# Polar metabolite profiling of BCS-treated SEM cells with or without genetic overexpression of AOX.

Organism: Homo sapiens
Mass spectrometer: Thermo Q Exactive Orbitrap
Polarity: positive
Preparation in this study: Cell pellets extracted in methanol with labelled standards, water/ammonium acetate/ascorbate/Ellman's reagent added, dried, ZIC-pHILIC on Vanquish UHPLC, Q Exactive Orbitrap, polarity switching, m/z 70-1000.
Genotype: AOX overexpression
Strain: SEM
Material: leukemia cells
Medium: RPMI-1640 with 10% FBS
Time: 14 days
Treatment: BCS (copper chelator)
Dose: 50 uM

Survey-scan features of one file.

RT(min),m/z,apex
2.18,138.127,4.1e5
2.18,277.127,3.9e5
2.18,227.177,3.5e5
2.18,191.142,3.2e5
2.18,124.112,3.1e5
2.18,253.104,3.1e5
2.18,173.132,3.1e5
2.18,282.145,3.0e5
2.18,202.180,2.6e5
2.18,245.187,2.6e5
2.18,199.169,2.6e5
2.18,346.154,2.4e5
2.18,974.738,2.4e5
2.18,491.038,2.3e5
2.18,174.112,2.2e5
2.18,413.019,2.2e5
2.18,190.158,2.2e5
2.18,345.283,2.2e5
2.18,83.085,1.7e5
2.18,870.683,1.5e5
2.18,647.453,1.3e5
2.18,95.085,1.3e5
2.18,300.288,1.3e5
2.18,184.112,1.2e5
2.18,215.127,9.9e4
2.20,247.087,3.0e5
2.20,238.044,2.7e5
2.20,517.119,2.6e5
2.20,414.297,2.3e5
2.20,136.112,1.9e5
2.20,532.438,1.7e5
2.20,123.099,1.6e5
2.20,72.044,1.6e5
2.20,327.981,1.5e5
2.20,270.205,1.3e5
2.20,725.551,8.7e4
2.23,343.293,5.8e5
2.23,432.308,4.0e5
2.23,223.153,3.7e5
2.23,450.319,3.1e5
2.23,164.073,2.3e5
2.23,273.216,2.2e5
2.23,499.098,1.9e5
2.23,158.096,1.8e5
2.23,200.128,1.6e5
2.23,185.128,1.5e5
2.23,481.048,1.4e5
2.23,128.070,1.2e5
2.23,128.107,1.1e5
2.25,165.102,2.9e5
2.25,165.112,2.6e5
2.25,267.179,2.5e5
2.25,156.138,2.1e5
2.25,340.209,1.2e5
2.25,166.122,1.2e5
2.25,159.112,1.0e5
2.25,650.639,8.8e4
2.28,249.134,5.0e5
2.28,251.175,3.7e5
2.28,149.132,2.5e5
2.28,152.107,1.6e5
2.28,153.102,1.6e5
2.28,155.117,1.5e5
2.28,253.164,1.4e5
2.28,280.237,1.4e5
2.28,126.091,1.1e5
2.28,313.174,8.7e4
2.30,310.247,5.9e5
2.30,313.966,5.2e5
2.30,233.124,5.1e5
2.30,260.185,4.8e5
2.30,451.060,4.4e5
2.30,357.236,4.2e5
2.30,179.127,3.9e5
2.30,555.040,3.8e5
2.30,265.164,3.4e5
2.30,219.056,3.4e5
2.30,156.080,2.5e5
2.30,209.138,2.3e5
2.30,227.211,1.9e5
2.30,298.163,1.7e5
2.30,137.059,1.4e5
2.30,156.101,1.3e5
2.30,202.086,1.1e5
2.30,681.475,1.1e5
2.30,371.313,1.0e5
2.30,160.075,9.7e4
2.33,196.096,6.2e5
2.33,262.150,6.0e5
2.33,174.148,5.6e5
2.33,242.174,5.4e5
2.33,404.073,5.4e5
2.33,149.070,5.3e5
2.33,170.153,5.1e5
2.33,367.003,5.1e5
2.33,152.143,4.4e5
2.33,195.076,4.2e5
2.33,186.112,3.1e5
2.33,305.155,3.0e5
2.33,274.150,3.0e5
